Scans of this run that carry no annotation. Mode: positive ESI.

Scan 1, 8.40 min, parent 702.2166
<pre>
371.0944 [100.00%]
223.0470 [93.80%]
281.0365 [51.42%]
299.0536 [50.29%]
266.9854 [46.34%]
429.0774 [41.80%]
446.1153 [40.67%]
445.1044 [38.99%]
359.0142 [38.43%]
324.9812 [34.47%]
207.0225 [33.89%]
256.0493 [32.20%]
699.5595 [31.64%]
282.0337 [30.52%]
145.0042 [29.93%]
367.1961 [28.81%]
311.1365 [28.25%]
421.1760 [28.25%]
81.0403 [27.69%]
284.9830 [27.12%]
137.0337 [26.56%]
374.0892 [26.56%]
271.9098 [25.98%]
208.0871 [25.42%]
188.0980 [24.85%]
113.1057 [24.29%]
356.0816 [23.73%]
430.4908 [23.73%]
</pre>

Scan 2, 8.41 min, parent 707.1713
<pre>
707.1711 [100.00%]
447.1101 [4.48%]
371.0950 [3.64%]
357.0605 [3.47%]
356.0522 [3.06%]
223.0476 [2.94%]
373.0930 [2.94%]
355.0693 [2.53%]
266.9851 [2.48%]
268.9744 [2.23%]
525.6230 [2.02%]
359.0195 [1.75%]
283.0401 [1.64%]
374.0865 [1.59%]
117.0658 [1.44%]
703.3782 [1.37%]
300.0553 [1.34%]
342.9962 [1.34%]
703.5949 [1.32%]
361.0117 [1.29%]
223.0791 [1.26%]
279.0791 [1.21%]
371.1664 [1.21%]
430.0753 [1.19%]
281.0380 [1.16%]
480.9225 [1.16%]
123.0518 [1.11%]
207.0168 [1.06%]
</pre>

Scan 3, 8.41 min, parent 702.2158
<pre>
371.0940 [100.00%]
281.0356 [77.34%]
372.0930 [59.42%]
355.0642 [58.06%]
299.0510 [52.00%]
223.0444 [48.22%]
341.0110 [47.75%]
225.0278 [45.07%]
445.1140 [44.85%]
356.0632 [39.70%]
266.9853 [35.64%]
282.0372 [32.06%]
429.0867 [31.62%]
373.0889 [31.40%]
207.0148 [23.55%]
431.0815 [23.32%]
190.9812 [22.88%]
149.0218 [22.64%]
208.0156 [21.52%]
264.9985 [20.40%]
283.0390 [20.18%]
357.0562 [19.73%]
286.9962 [18.38%]
284.9955 [17.71%]
702.2219 [16.82%]
297.0665 [15.92%]
447.1323 [15.70%]
167.0332 [15.25%]
</pre>

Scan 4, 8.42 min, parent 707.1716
<pre>
707.1706 [100.00%]
371.0966 [2.57%]
223.0488 [1.73%]
266.9835 [1.39%]
356.0638 [1.34%]
225.0418 [1.27%]
342.0081 [1.15%]
357.0561 [1.15%]
209.0106 [1.12%]
447.1199 [1.08%]
373.0805 [0.99%]
355.0641 [0.97%]
283.0268 [0.94%]
705.3767 [0.77%]
431.0784 [0.75%]
251.1089 [0.72%]
207.0090 [0.70%]
282.0388 [0.70%]
297.0700 [0.66%]
395.1612 [0.66%]
705.5025 [0.66%]
123.0144 [0.62%]
432.0695 [0.61%]
705.5469 [0.60%]
307.1365 [0.58%]
267.9909 [0.57%]
285.0133 [0.56%]
208.0170 [0.55%]
</pre>

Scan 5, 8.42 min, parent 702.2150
<pre>
355.0641 [100.00%]
371.0928 [88.53%]
207.0146 [62.26%]
223.0469 [58.35%]
299.0515 [55.37%]
429.0801 [44.60%]
281.0377 [43.95%]
372.0946 [39.36%]
266.9854 [37.60%]
284.9981 [34.11%]
357.0552 [33.96%]
373.0907 [33.69%]
445.1138 [33.42%]
225.0268 [31.67%]
282.0394 [28.03%]
226.0261 [25.20%]
446.1164 [24.79%]
298.0734 [22.24%]
297.0685 [21.29%]
341.0073 [20.48%]
359.0154 [20.08%]
430.0930 [20.08%]
149.0238 [16.71%]
342.0090 [14.95%]
147.0424 [14.69%]
227.0280 [14.69%]
285.9972 [14.42%]
300.0526 [13.88%]
</pre>

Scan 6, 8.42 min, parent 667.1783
<pre>
643.5901 [100.00%]
429.0816 [99.51%]
355.0593 [46.75%]
644.6005 [46.75%]
120.9888 [45.97%]
431.0829 [45.19%]
341.0069 [41.70%]
136.9867 [40.60%]
430.0836 [36.01%]
147.0414 [33.64%]
391.2987 [32.69%]
665.5796 [27.95%]
225.0251 [27.64%]
240.0816 [23.38%]
284.9979 [23.22%]
359.0197 [20.85%]
221.0644 [19.43%]
152.9801 [19.27%]
507.4128 [18.64%]
360.0213 [18.48%]
324.9745 [18.16%]
339.2159 [17.85%]
183.0433 [17.38%]
645.5898 [16.91%]
446.1125 [15.95%]
239.0784 [15.80%]
299.0510 [14.22%]
508.4085 [12.79%]
</pre>

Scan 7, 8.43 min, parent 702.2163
<pre>
371.0939 [100.00%]
355.0612 [74.85%]
445.1140 [69.38%]
429.0789 [41.06%]
266.9841 [39.55%]
223.0479 [34.72%]
372.0945 [34.08%]
356.0622 [32.13%]
373.0924 [31.05%]
281.0385 [24.78%]
446.1162 [24.78%]
447.1115 [24.50%]
225.0253 [21.55%]
284.9964 [20.61%]
207.0145 [20.03%]
299.0496 [19.96%]
357.0561 [19.38%]
297.0689 [19.31%]
359.0179 [17.15%]
430.0843 [13.04%]
341.0054 [12.83%]
298.0725 [11.82%]
224.0488 [10.74%]
265.0029 [10.30%]
147.0451 [7.56%]
300.0431 [6.77%]
643.5861 [6.56%]
267.9814 [6.34%]
</pre>

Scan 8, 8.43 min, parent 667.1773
<pre>
429.0835 [100.00%]
643.5894 [95.61%]
644.5997 [68.95%]
120.9865 [57.32%]
665.5703 [54.69%]
430.0805 [34.67%]
391.3000 [32.76%]
136.9857 [31.81%]
645.5880 [30.47%]
359.0189 [29.52%]
152.9788 [28.00%]
431.0855 [24.38%]
266.9825 [23.62%]
355.0687 [22.29%]
170.9972 [19.62%]
341.0111 [19.04%]
507.4231 [19.04%]
221.0698 [15.43%]
190.9792 [14.28%]
432.0730 [14.28%]
281.0356 [14.10%]
122.9879 [13.90%]
339.2144 [13.90%]
225.0260 [13.53%]
665.3741 [13.15%]
357.0550 [12.57%]
361.0415 [12.57%]
267.9793 [12.38%]
</pre>

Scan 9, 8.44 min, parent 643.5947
<pre>
120.9878 [100.00%]
136.9866 [63.88%]
391.3019 [52.95%]
122.9872 [47.05%]
154.9980 [36.44%]
641.3056 [35.21%]
152.9782 [28.04%]
255.1167 [24.61%]
118.9705 [21.80%]
641.5146 [18.06%]
166.1435 [17.76%]
224.0795 [17.45%]
368.6835 [16.20%]
83.0222 [15.27%]
154.0356 [15.27%]
365.1895 [15.27%]
271.1039 [14.64%]
357.1191 [14.64%]
470.1439 [14.64%]
170.9890 [14.33%]
171.0723 [14.02%]
329.1481 [14.02%]
377.1761 [14.02%]
475.9829 [14.02%]
591.7134 [13.70%]
641.4167 [13.70%]
525.3198 [13.40%]
123.0155 [13.08%]
</pre>

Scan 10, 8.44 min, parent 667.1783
<pre>
120.9886 [100.00%]
643.5865 [75.54%]
507.4119 [62.70%]
429.0809 [62.26%]
644.5872 [57.91%]
136.9858 [27.22%]
391.3010 [25.17%]
645.5976 [24.94%]
122.9855 [22.89%]
194.9787 [22.66%]
359.0214 [22.66%]
339.2201 [18.76%]
149.0206 [17.16%]
407.2992 [16.25%]
118.9694 [14.65%]
341.0017 [14.42%]
123.0173 [14.18%]
373.2990 [13.27%]
665.5692 [13.27%]
221.0661 [13.05%]
625.5847 [12.82%]
430.0912 [12.36%]
365.7670 [11.44%]
121.9930 [10.99%]
281.0344 [10.99%]
343.0092 [10.99%]
418.9857 [10.75%]
355.0640 [10.30%]
</pre>

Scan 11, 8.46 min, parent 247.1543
<pre>
124.0607 [100.00%]
247.1530 [16.43%]
125.0639 [16.41%]
165.0907 [4.75%]
206.1233 [2.83%]
</pre>

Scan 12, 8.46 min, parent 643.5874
<pre>
643.5887 [100.00%]
120.9870 [48.80%]
136.9850 [29.93%]
641.3029 [9.24%]
118.9722 [9.14%]
373.2892 [8.37%]
391.2973 [7.41%]
170.9921 [7.12%]
178.9892 [7.03%]
121.9922 [6.64%]
297.1770 [6.26%]
223.0761 [6.16%]
389.2856 [6.16%]
626.5760 [6.16%]
641.3821 [5.77%]
344.2931 [5.49%]
448.2539 [5.00%]
574.7167 [4.91%]
80.9170 [4.81%]
84.0600 [4.81%]
110.0401 [4.81%]
383.1927 [4.62%]
630.5294 [4.62%]
640.3039 [4.52%]
217.1354 [4.43%]
360.8816 [4.43%]
191.0451 [4.33%]
343.0706 [4.24%]
</pre>

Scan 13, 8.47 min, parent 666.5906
<pre>
643.5901 [100.00%]
120.9866 [43.90%]
644.5823 [31.10%]
136.9852 [28.74%]
645.5903 [21.98%]
391.2998 [15.33%]
507.4147 [11.59%]
339.2192 [9.49%]
430.0910 [8.12%]
170.9934 [7.48%]
663.4711 [6.57%]
152.9830 [6.20%]
429.0816 [6.02%]
664.5223 [6.02%]
152.9700 [5.75%]
138.9829 [5.66%]
407.2863 [5.66%]
643.5170 [5.66%]
359.1895 [5.57%]
139.0014 [4.93%]
405.2253 [4.75%]
392.3024 [4.65%]
508.4122 [4.65%]
135.0907 [4.56%]
139.0872 [4.47%]
480.2961 [4.47%]
225.0116 [4.38%]
556.8102 [4.38%]
</pre>

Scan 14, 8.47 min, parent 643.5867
<pre>
643.5882 [100.00%]
120.9882 [47.95%]
641.3230 [19.52%]
391.2927 [16.44%]
136.9830 [13.53%]
121.9890 [10.36%]
118.9713 [6.93%]
329.1374 [6.51%]
123.0160 [5.57%]
251.0833 [4.88%]
371.2676 [4.88%]
392.2999 [4.88%]
152.9783 [4.79%]
281.8909 [4.54%]
371.1367 [4.54%]
223.0766 [4.37%]
397.2402 [4.28%]
303.0715 [4.20%]
367.1275 [4.03%]
137.9914 [3.77%]
586.5314 [3.77%]
249.1780 [3.68%]
233.0250 [3.59%]
599.9543 [3.59%]
388.1830 [3.51%]
183.0508 [3.42%]
548.9115 [3.42%]
117.0151 [3.25%]
</pre>

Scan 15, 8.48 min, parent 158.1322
<pre>
158.1327 [100.00%]
90.9499 [10.91%]
115.9371 [5.27%]
102.0641 [4.02%]
131.9479 [3.01%]
</pre>

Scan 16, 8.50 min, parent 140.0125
<pre>
123.0545 [100.00%]
126.0203 [82.75%]
96.9441 [65.49%]
97.0375 [60.33%]
125.9368 [60.33%]
117.9345 [39.65%]
</pre>

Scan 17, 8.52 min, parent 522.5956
<pre>
522.5963 [100.00%]
237.0992 [6.14%]
463.2552 [5.29%]
481.2471 [4.37%]
520.5608 [4.30%]
82.9144 [4.22%]
125.1063 [3.68%]
384.1660 [3.22%]
163.0605 [3.15%]
307.0552 [3.15%]
461.4404 [3.15%]
109.0739 [3.07%]
283.2592 [3.07%]
166.0703 [2.99%]
303.1805 [2.99%]
520.3209 [2.99%]
210.0623 [2.92%]
293.1202 [2.92%]
353.1192 [2.84%]
397.8381 [2.84%]
477.5125 [2.84%]
275.0351 [2.76%]
162.8825 [2.69%]
221.0997 [2.69%]
475.1794 [2.69%]
487.4512 [2.69%]
519.4259 [2.69%]
163.0896 [2.61%]
</pre>

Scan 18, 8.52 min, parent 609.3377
<pre>
609.3379 [100.00%]
607.3226 [7.56%]
607.4484 [7.23%]
371.1035 [5.11%]
606.4049 [5.11%]
264.1921 [4.90%]
342.8710 [4.79%]
348.1847 [4.79%]
256.8018 [4.68%]
419.2642 [4.57%]
111.0519 [4.47%]
301.2891 [4.47%]
357.1227 [4.36%]
363.1800 [4.36%]
109.0735 [4.25%]
378.8956 [4.25%]
533.4965 [4.25%]
191.0041 [4.15%]
307.9954 [4.15%]
394.2589 [4.15%]
138.0435 [4.04%]
184.9962 [4.04%]
137.0265 [3.94%]
113.0458 [3.83%]
140.0635 [3.83%]
305.1169 [3.83%]
135.0576 [3.72%]
367.1587 [3.72%]
</pre>

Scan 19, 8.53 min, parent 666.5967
<pre>
643.5862 [100.00%]
644.5915 [58.20%]
120.9873 [51.81%]
645.5918 [22.91%]
152.9807 [20.81%]
391.2965 [19.42%]
136.9835 [13.76%]
170.9946 [8.28%]
646.5798 [7.40%]
430.0713 [7.14%]
664.6142 [6.79%]
169.0686 [6.10%]
373.2810 [5.92%]
429.0837 [5.83%]
626.5956 [5.75%]
664.4894 [5.58%]
194.9756 [5.31%]
340.2140 [5.31%]
625.5804 [5.23%]
195.0757 [4.97%]
427.2493 [4.88%]
646.6195 [4.88%]
289.0993 [4.44%]
252.1667 [4.27%]
663.4777 [4.27%]
663.5504 [4.18%]
547.6517 [4.10%]
392.3096 [4.01%]
</pre>

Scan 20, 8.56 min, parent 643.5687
<pre>
120.9874 [100.00%]
136.9855 [96.47%]
391.3008 [71.97%]
152.9838 [52.97%]
373.2952 [27.00%]
373.2776 [24.74%]
170.9882 [22.74%]
178.9791 [22.74%]
392.2967 [19.75%]
118.9744 [19.50%]
137.9864 [17.50%]
625.5651 [17.00%]
375.2891 [16.49%]
407.2999 [16.49%]
281.0924 [15.99%]
641.3090 [15.75%]
393.2917 [14.25%]
283.2460 [13.50%]
641.4559 [13.24%]
443.0969 [12.75%]
87.0158 [12.25%]
513.2655 [11.75%]
640.9369 [11.50%]
175.0493 [11.25%]
115.0134 [11.00%]
275.1532 [11.00%]
272.8434 [10.50%]
242.8244 [10.25%]
</pre>

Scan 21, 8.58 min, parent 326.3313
<pre>
326.3322 [100.00%]
197.0639 [7.21%]
123.0159 [7.03%]
82.9143 [5.53%]
158.9416 [5.34%]
137.0321 [4.87%]
169.0315 [4.59%]
179.0912 [4.50%]
203.0661 [4.31%]
266.9948 [4.31%]
251.0546 [4.22%]
209.1592 [3.84%]
251.1794 [3.84%]
164.0583 [3.66%]
183.0478 [3.66%]
128.0923 [3.56%]
267.1130 [3.56%]
282.2665 [3.56%]
209.0681 [3.47%]
131.0280 [3.38%]
136.0643 [3.38%]
217.8678 [3.38%]
233.0936 [3.28%]
119.0569 [3.19%]
139.0524 [3.19%]
229.1397 [3.19%]
248.0502 [3.19%]
284.3200 [3.19%]
</pre>

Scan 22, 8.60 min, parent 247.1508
<pre>
124.0617 [100.00%]
247.1538 [17.79%]
148.0635 [11.16%]
125.0638 [5.74%]
206.1243 [3.80%]
165.0886 [2.63%]
84.0356 [2.08%]
</pre>

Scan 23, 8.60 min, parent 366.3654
<pre>
366.3606 [100.00%]
285.2846 [41.21%]
249.0974 [19.89%]
80.9134 [19.59%]
284.2884 [16.71%]
309.1181 [16.14%]
309.1486 [16.14%]
138.0421 [13.83%]
209.0655 [12.39%]
219.0843 [11.82%]
295.1052 [11.53%]
221.0606 [11.24%]
150.0776 [10.95%]
158.9423 [10.66%]
210.0599 [10.66%]
247.1183 [10.66%]
347.2019 [10.66%]
219.1211 [10.38%]
277.1679 [10.38%]
322.2382 [10.09%]
349.2998 [10.09%]
123.0133 [9.80%]
137.1138 [9.80%]
181.0631 [9.51%]
204.0501 [9.51%]
149.0343 [9.22%]
278.1949 [9.22%]
321.1168 [9.22%]
</pre>

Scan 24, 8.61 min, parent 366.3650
<pre>
366.3632 [100.00%]
284.2834 [66.50%]
307.1379 [28.22%]
123.0175 [21.63%]
237.0994 [17.15%]
209.0644 [16.36%]
181.0584 [15.04%]
285.2835 [14.51%]
253.0856 [13.45%]
109.0388 [12.14%]
305.1612 [12.14%]
142.9566 [11.08%]
258.8492 [11.08%]
219.1168 [10.82%]
239.0710 [10.82%]
322.9823 [10.82%]
347.1632 [10.82%]
251.0797 [10.29%]
293.1254 [10.29%]
247.0772 [9.76%]
198.8426 [9.50%]
141.0668 [9.23%]
191.0112 [9.23%]
364.1727 [9.23%]
80.9172 [8.97%]
255.1116 [8.97%]
319.2536 [8.97%]
195.0819 [8.71%]
</pre>

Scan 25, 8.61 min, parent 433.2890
<pre>
433.2950 [100.00%]
180.9609 [40.60%]
164.9624 [37.26%]
194.9796 [30.20%]
388.7787 [28.20%]
123.0155 [27.17%]
267.0765 [25.83%]
283.0703 [17.44%]
179.9793 [16.77%]
431.1571 [15.77%]
85.0709 [15.10%]
162.9435 [15.10%]
319.1048 [15.10%]
317.2083 [14.10%]
107.0093 [13.43%]
150.0063 [13.43%]
108.0256 [13.09%]
287.0942 [13.09%]
345.1817 [13.09%]
330.0335 [12.76%]
82.9177 [12.41%]
199.9724 [12.41%]
225.8672 [12.08%]
195.1236 [11.41%]
390.2746 [11.41%]
174.9772 [10.74%]
226.9377 [10.74%]
319.1597 [10.74%]
</pre>

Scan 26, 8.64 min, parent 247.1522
<pre>
124.0614 [100.00%]
247.1521 [16.41%]
125.0648 [10.85%]
148.0636 [5.99%]
206.1259 [4.39%]
107.9399 [3.91%]
189.0926 [2.21%]
</pre>

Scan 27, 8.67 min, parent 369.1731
<pre>
367.1599 [100.00%]
367.2083 [74.61%]
238.0953 [58.77%]
179.0518 [54.39%]
123.0150 [51.75%]
137.0320 [49.14%]
293.1224 [46.50%]
80.9160 [42.12%]
80.0188 [39.48%]
183.1151 [38.59%]
146.9785 [36.84%]
95.0579 [35.97%]
279.1030 [35.97%]
136.0163 [35.09%]
282.0924 [35.09%]
285.2984 [35.09%]
349.1633 [35.09%]
193.0608 [34.22%]
307.1282 [34.22%]
325.0746 [34.22%]
294.0721 [33.35%]
123.0925 [32.45%]
251.0771 [32.45%]
182.8726 [29.83%]
291.2077 [29.83%]
162.0400 [28.96%]
177.0615 [28.07%]
221.0607 [28.07%]
</pre>

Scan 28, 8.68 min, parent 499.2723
<pre>
499.2658 [100.00%]
497.2659 [50.98%]
497.2271 [43.68%]
223.0782 [22.67%]
367.1598 [21.34%]
354.9577 [18.99%]
409.1808 [18.33%]
138.0396 [17.33%]
109.0734 [17.00%]
149.0790 [16.33%]
198.0685 [16.00%]
451.3759 [16.00%]
107.9376 [15.00%]
307.1431 [15.00%]
209.0537 [14.66%]
184.8680 [14.33%]
104.0212 [14.00%]
157.0642 [14.00%]
231.0981 [14.00%]
456.9731 [14.00%]
497.3828 [14.00%]
125.0206 [13.33%]
309.1447 [13.33%]
483.2556 [13.33%]
235.1185 [13.00%]
323.1360 [13.00%]
327.1202 [13.00%]
179.0473 [12.67%]
</pre>

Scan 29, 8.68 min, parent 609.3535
<pre>
607.3207 [100.00%]
253.1291 [54.05%]
209.0605 [50.45%]
381.1471 [48.64%]
588.7830 [47.73%]
161.1148 [46.85%]
564.1276 [45.95%]
312.1458 [43.25%]
365.1938 [43.25%]
496.2729 [42.35%]
607.3688 [41.44%]
99.0139 [40.53%]
438.2041 [40.53%]
547.5116 [40.53%]
605.4663 [40.53%]
309.1845 [39.63%]
419.1791 [39.63%]
196.0325 [38.75%]
553.2676 [37.84%]
607.4135 [37.84%]
265.1272 [36.93%]
300.8340 [36.93%]
355.0690 [35.12%]
435.2603 [35.12%]
181.0587 [34.24%]
270.9040 [33.33%]
309.1217 [33.33%]
446.0230 [33.33%]
</pre>

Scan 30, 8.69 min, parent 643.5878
<pre>
643.5880 [100.00%]
120.9869 [50.34%]
136.9839 [24.08%]
391.3005 [21.29%]
152.9809 [15.27%]
122.9846 [10.61%]
121.9866 [10.11%]
392.2947 [8.60%]
170.9914 [6.74%]
641.3518 [6.52%]
641.4721 [6.09%]
153.9829 [5.95%]
118.9696 [5.73%]
373.2830 [5.66%]
120.9633 [5.16%]
640.9330 [4.73%]
329.1742 [4.59%]
223.0735 [4.52%]
627.5795 [4.16%]
123.0140 [3.87%]
628.6154 [3.87%]
327.9577 [3.80%]
284.9885 [3.73%]
355.0640 [3.73%]
641.2892 [3.66%]
311.1417 [3.58%]
480.3950 [3.58%]
172.0656 [3.51%]
</pre>

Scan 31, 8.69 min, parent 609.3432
<pre>
609.3431 [100.00%]
607.3220 [23.41%]
291.1451 [8.20%]
607.2678 [7.33%]
209.0533 [6.57%]
311.9986 [5.91%]
607.4595 [5.91%]
459.3585 [5.69%]
101.0390 [5.36%]
82.9151 [5.25%]
387.1031 [5.25%]
208.0581 [5.03%]
319.2086 [5.03%]
210.0779 [4.92%]
223.0446 [4.81%]
111.0543 [4.60%]
197.0962 [4.49%]
95.0569 [4.38%]
176.9926 [4.38%]
211.0767 [4.38%]
235.1568 [4.38%]
289.1955 [4.38%]
335.1741 [4.38%]
475.9863 [4.38%]
227.9395 [4.27%]
239.1304 [4.27%]
325.1668 [4.27%]
270.0963 [4.16%]
</pre>

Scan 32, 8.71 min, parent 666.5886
<pre>
643.5876 [100.00%]
120.9880 [49.07%]
644.5927 [26.29%]
136.9841 [23.49%]
645.5854 [16.28%]
391.3043 [13.37%]
339.2213 [12.94%]
122.9834 [11.27%]
507.4160 [10.44%]
154.9977 [9.19%]
373.2878 [7.93%]
137.9831 [7.31%]
374.2820 [7.31%]
392.2968 [7.31%]
415.2433 [6.57%]
121.9903 [6.47%]
118.9719 [6.37%]
635.8956 [6.26%]
663.5107 [6.05%]
651.5070 [5.84%]
120.9641 [5.64%]
439.1960 [5.64%]
433.1712 [5.43%]
283.2416 [5.32%]
507.4652 [5.22%]
365.1384 [5.11%]
152.9797 [5.01%]
198.0689 [5.01%]
</pre>

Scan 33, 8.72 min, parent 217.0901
<pre>
217.0870 [100.00%]
109.0723 [12.88%]
90.9452 [7.15%]
181.0591 [6.58%]
80.9152 [5.72%]
195.0775 [4.86%]
135.8982 [3.15%]
</pre>

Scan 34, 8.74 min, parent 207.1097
<pre>
207.1071 [100.00%]
165.0920 [48.14%]
148.0640 [47.12%]
124.0664 [11.16%]
166.0766 [10.53%]
150.0450 [10.33%]
175.9570 [10.13%]
125.0458 [5.37%]
128.9932 [4.13%]
</pre>

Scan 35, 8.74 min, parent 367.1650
<pre>
367.1675 [100.00%]
365.1840 [74.22%]
365.1485 [27.44%]
365.2219 [25.78%]
137.0380 [25.22%]
181.0634 [21.01%]
307.1474 [19.32%]
76.9755 [18.76%]
237.0953 [18.21%]
80.9180 [14.56%]
97.0387 [14.00%]
125.0021 [13.16%]
127.0312 [12.89%]
211.0467 [12.89%]
191.1345 [11.49%]
222.0713 [11.49%]
309.1312 [11.49%]
164.1013 [11.21%]
193.0609 [11.21%]
305.1236 [11.21%]
191.0449 [10.64%]
237.1256 [10.64%]
305.0761 [10.64%]
305.1635 [10.64%]
117.0294 [9.80%]
123.0150 [9.80%]
205.1002 [9.80%]
333.1471 [9.80%]
</pre>

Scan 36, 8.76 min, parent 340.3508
<pre>
338.3335 [100.00%]
340.3477 [27.22%]
321.3042 [17.63%]
97.0718 [10.11%]
123.0902 [6.16%]
83.0555 [5.92%]
121.0758 [5.62%]
114.0638 [5.51%]
100.0465 [5.41%]
111.0543 [5.28%]
303.2861 [5.28%]
111.0901 [5.11%]
149.1087 [4.67%]
86.0655 [4.57%]
137.1078 [4.50%]
254.2298 [4.03%]
109.0742 [3.99%]
240.2161 [3.96%]
304.2857 [3.92%]
322.3097 [3.86%]
107.0583 [3.75%]
198.1681 [3.59%]
81.0402 [3.49%]
86.0317 [3.08%]
167.1177 [2.74%]
193.0649 [2.71%]
238.2101 [2.71%]
136.0943 [2.64%]
</pre>

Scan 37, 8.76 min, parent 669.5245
<pre>
643.5887 [100.00%]
669.5240 [52.15%]
120.9869 [48.00%]
644.5964 [45.61%]
645.5825 [26.90%]
391.2956 [21.40%]
136.9850 [18.87%]
666.5740 [18.58%]
339.2172 [15.75%]
667.3922 [14.71%]
667.5141 [14.42%]
667.3312 [14.27%]
646.5981 [12.18%]
507.4095 [11.44%]
305.1208 [10.10%]
198.9891 [9.81%]
567.3770 [8.32%]
508.4081 [8.17%]
613.5100 [8.17%]
625.5671 [7.87%]
311.1414 [7.73%]
651.6143 [7.58%]
178.9808 [7.43%]
630.8375 [6.84%]
137.9821 [6.69%]
148.0625 [6.54%]
568.3912 [6.39%]
132.0804 [6.24%]
</pre>

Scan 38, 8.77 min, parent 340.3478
<pre>
338.3322 [100.00%]
340.3458 [68.46%]
321.3044 [18.04%]
303.2912 [9.92%]
97.0706 [7.88%]
142.0965 [6.09%]
304.2979 [5.35%]
83.0539 [5.07%]
111.0899 [4.79%]
322.3012 [4.68%]
125.1054 [4.54%]
80.9167 [4.26%]
137.0322 [4.26%]
95.0570 [3.66%]
128.0797 [3.66%]
177.1443 [3.55%]
111.0537 [3.52%]
135.0909 [3.34%]
181.1462 [3.27%]
320.3195 [3.23%]
122.0765 [3.06%]
121.0754 [2.81%]
114.0638 [2.78%]
338.1586 [2.74%]
126.0718 [2.71%]
86.0304 [2.57%]
212.1815 [2.57%]
93.0377 [2.53%]
</pre>

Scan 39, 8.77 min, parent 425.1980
<pre>
423.2036 [100.00%]
423.2212 [100.00%]
293.1641 [62.87%]
367.2000 [44.01%]
353.1082 [41.51%]
337.1543 [40.25%]
353.1399 [39.62%]
223.0795 [37.73%]
333.1528 [35.21%]
193.0643 [34.57%]
364.1965 [33.31%]
147.0916 [32.68%]
277.1322 [32.07%]
195.0784 [31.44%]
239.1130 [30.80%]
249.0955 [29.56%]
278.1902 [29.56%]
147.0513 [26.40%]
205.0997 [26.40%]
307.1740 [25.77%]
135.0644 [25.16%]
355.7116 [25.16%]
381.2984 [23.90%]
123.0174 [23.26%]
198.8404 [23.26%]
365.1787 [23.26%]
423.1196 [23.26%]
190.8832 [22.63%]
</pre>

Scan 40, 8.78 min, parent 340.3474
<pre>
340.3483 [100.00%]
338.3309 [80.08%]
321.3048 [28.25%]
303.2928 [11.44%]
97.0736 [10.14%]
81.0386 [9.13%]
135.0926 [5.72%]
83.0551 [5.31%]
322.3099 [4.96%]
128.0822 [4.64%]
100.0470 [4.01%]
304.2928 [4.01%]
114.0635 [3.76%]
85.0706 [3.67%]
111.0905 [3.67%]
93.0398 [3.63%]
123.0127 [3.35%]
121.0723 [3.32%]
240.2119 [3.19%]
142.0968 [2.81%]
80.9154 [2.59%]
97.0361 [2.56%]
226.2034 [2.53%]
109.0733 [2.28%]
125.0716 [2.24%]
184.8704 [2.21%]
212.1874 [2.21%]
191.1613 [2.18%]
</pre>

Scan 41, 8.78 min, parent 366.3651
<pre>
366.3616 [100.00%]
309.1115 [20.20%]
193.0641 [17.46%]
83.0522 [16.71%]
123.0164 [15.71%]
364.1723 [15.47%]
195.0811 [15.21%]
181.1072 [13.72%]
197.0572 [13.72%]
364.1036 [13.46%]
166.0415 [12.22%]
232.8867 [12.22%]
349.3433 [12.22%]
80.9165 [11.22%]
180.0592 [11.22%]
238.1001 [11.22%]
255.1460 [11.22%]
293.1254 [11.22%]
93.0286 [10.97%]
121.0340 [10.97%]
249.0911 [10.72%]
221.1012 [10.22%]
153.1013 [9.72%]
179.0464 [9.72%]
179.0834 [9.72%]
296.2847 [9.72%]
306.9435 [9.72%]
128.0805 [9.48%]
</pre>

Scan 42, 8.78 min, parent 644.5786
<pre>
120.9870 [100.00%]
136.9853 [76.70%]
391.3001 [37.23%]
373.2864 [28.84%]
170.9942 [24.13%]
365.1887 [19.43%]
641.5847 [18.81%]
180.9589 [18.61%]
152.9821 [17.99%]
80.9149 [16.57%]
121.9862 [15.34%]
153.9801 [14.94%]
139.0485 [14.73%]
374.2879 [13.09%]
281.1137 [12.48%]
181.0610 [11.04%]
115.0944 [10.23%]
642.4877 [10.23%]
393.2953 [9.82%]
501.1882 [9.82%]
253.0924 [9.61%]
641.3124 [9.61%]
642.4249 [9.61%]
392.3054 [9.41%]
587.3243 [9.41%]
607.1298 [9.41%]
233.0636 [9.21%]
192.1349 [9.00%]
</pre>

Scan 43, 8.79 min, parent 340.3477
<pre>
340.3479 [100.00%]
338.3331 [51.32%]
321.3059 [11.61%]
303.2944 [5.96%]
322.3087 [5.45%]
83.0550 [4.60%]
95.0566 [3.79%]
97.0724 [3.07%]
240.2115 [2.38%]
268.2506 [2.38%]
135.0894 [2.04%]
304.2937 [1.97%]
128.0836 [1.93%]
111.0543 [1.87%]
100.0483 [1.85%]
219.1948 [1.85%]
85.0678 [1.81%]
149.1083 [1.64%]
296.2825 [1.64%]
81.0389 [1.55%]
142.1001 [1.55%]
163.1306 [1.49%]
125.1053 [1.47%]
139.0868 [1.47%]
111.0893 [1.42%]
198.1660 [1.36%]
114.0625 [1.34%]
123.0915 [1.34%]
</pre>

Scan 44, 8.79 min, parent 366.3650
<pre>
366.3646 [100.00%]
349.3332 [16.74%]
128.0805 [16.41%]
80.9180 [11.69%]
237.0941 [9.33%]
310.3070 [9.22%]
111.0891 [8.54%]
123.0164 [8.31%]
109.0736 [7.64%]
301.1165 [7.19%]
331.3270 [6.40%]
183.0439 [6.29%]
83.0593 [6.18%]
236.0925 [5.95%]
265.1295 [5.73%]
114.0632 [5.51%]
137.1114 [5.39%]
306.1827 [5.39%]
139.0906 [5.28%]
199.9485 [5.28%]
194.0603 [5.06%]
181.0583 [4.94%]
251.1043 [4.94%]
164.9967 [4.83%]
125.1064 [4.72%]
135.0839 [4.72%]
177.1424 [4.72%]
329.2550 [4.72%]
</pre>

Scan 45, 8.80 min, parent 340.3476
<pre>
340.3465 [100.00%]
338.3320 [52.00%]
321.3042 [10.27%]
322.3093 [5.61%]
303.2962 [4.20%]
97.0721 [3.97%]
111.0919 [3.76%]
163.1251 [3.43%]
304.2984 [3.23%]
83.0538 [3.08%]
88.0453 [3.02%]
149.1097 [2.85%]
95.0585 [2.77%]
97.0344 [2.45%]
184.1485 [2.45%]
121.0742 [2.43%]
114.0635 [2.39%]
111.0533 [2.18%]
142.0996 [2.10%]
181.1406 [1.98%]
135.0940 [1.95%]
85.0697 [1.83%]
296.3154 [1.83%]
240.2146 [1.77%]
323.3092 [1.64%]
205.1765 [1.50%]
283.2640 [1.50%]
86.0693 [1.48%]
</pre>

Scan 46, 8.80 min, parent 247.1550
<pre>
124.0610 [100.00%]
125.0645 [12.11%]
206.1227 [5.49%]
148.0648 [4.22%]
149.0667 [3.64%]
166.0995 [2.12%]
</pre>

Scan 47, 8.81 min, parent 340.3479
<pre>
340.3480 [100.00%]
338.3325 [77.88%]
321.3040 [13.51%]
303.2924 [10.97%]
83.0545 [7.23%]
322.3088 [7.00%]
135.0929 [6.48%]
109.0742 [5.69%]
97.0722 [5.66%]
114.0645 [4.92%]
121.0741 [4.42%]
100.0457 [3.95%]
149.1137 [3.43%]
111.0534 [3.40%]
111.0905 [3.35%]
142.0971 [3.35%]
139.1224 [3.10%]
268.2555 [3.10%]
123.0166 [2.56%]
95.0555 [2.46%]
198.1672 [2.36%]
126.1122 [2.28%]
219.1946 [2.16%]
82.0412 [2.04%]
181.1402 [1.99%]
107.0584 [1.96%]
153.1024 [1.81%]
163.1298 [1.81%]
</pre>

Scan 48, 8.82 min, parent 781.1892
<pre>
781.1940 [100.00%]
666.5844 [7.68%]
667.5786 [7.24%]
665.5797 [6.38%]
779.5203 [6.21%]
355.0590 [6.04%]
372.0936 [6.04%]
446.1273 [6.04%]
165.0265 [5.87%]
777.5925 [5.69%]
429.0798 [5.44%]
265.0206 [5.35%]
778.5482 [5.35%]
196.9841 [5.26%]
371.0937 [5.26%]
779.4713 [5.00%]
143.0117 [4.92%]
168.1227 [4.83%]
246.0329 [4.57%]
192.9604 [4.32%]
709.1925 [4.32%]
223.0454 [4.23%]
249.0675 [4.23%]
197.9940 [4.06%]
333.1862 [3.71%]
81.0004 [3.62%]
233.0547 [3.62%]
281.1217 [3.62%]
</pre>

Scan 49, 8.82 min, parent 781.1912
<pre>
781.1903 [100.00%]
665.5718 [7.78%]
371.0896 [5.10%]
355.0574 [4.36%]
300.0501 [3.84%]
191.0159 [3.69%]
373.0880 [3.16%]
212.9882 [2.94%]
666.5627 [2.94%]
779.5156 [2.83%]
360.0154 [2.72%]
225.0379 [2.68%]
372.0854 [2.68%]
445.1162 [2.42%]
663.9960 [2.38%]
525.2087 [2.35%]
307.1421 [2.20%]
615.2182 [2.20%]
779.5598 [2.16%]
324.9851 [2.12%]
777.4965 [2.12%]
281.0456 [2.09%]
507.3209 [2.05%]
375.0726 [2.01%]
449.1667 [2.01%]
504.1143 [2.01%]
611.3052 [2.01%]
137.0356 [1.86%]
</pre>

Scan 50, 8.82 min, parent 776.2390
<pre>
281.0406 [100.00%]
355.0581 [64.36%]
359.0197 [57.71%]
297.0699 [49.63%]
445.1100 [44.48%]
223.0469 [38.96%]
299.0472 [38.96%]
356.0676 [36.04%]
371.0810 [31.98%]
357.0644 [31.62%]
341.0084 [30.15%]
773.5694 [23.90%]
373.0949 [23.54%]
284.9944 [23.16%]
324.9764 [23.16%]
372.0873 [22.42%]
446.1165 [22.42%]
124.0609 [21.69%]
431.0836 [21.69%]
358.0602 [21.33%]
282.0355 [20.96%]
300.0503 [20.59%]
266.9862 [19.48%]
773.6305 [19.48%]
226.0242 [18.02%]
343.0014 [18.02%]
211.8898 [17.65%]
149.0238 [17.29%]
</pre>

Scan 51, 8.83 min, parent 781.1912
<pre>
781.1903 [100.00%]
299.0541 [5.45%]
372.0916 [5.13%]
665.5622 [4.98%]
371.0934 [4.19%]
373.0898 [3.45%]
360.0225 [2.78%]
666.5836 [2.78%]
431.0807 [2.55%]
374.0894 [2.41%]
359.0178 [2.27%]
266.9808 [2.13%]
207.0141 [2.07%]
209.0080 [1.95%]
225.0222 [1.58%]
178.9798 [1.56%]
284.9937 [1.56%]
356.0637 [1.54%]
281.0330 [1.52%]
283.0385 [1.48%]
223.0452 [1.42%]
300.0573 [1.40%]
446.1169 [1.34%]
389.1219 [1.32%]
325.1463 [1.30%]
342.0122 [1.26%]
521.1366 [1.26%]
778.3441 [1.22%]
</pre>

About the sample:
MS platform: maXis
Run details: run type: blank
Title: 20200205 FecalKit LCMS Evaluation
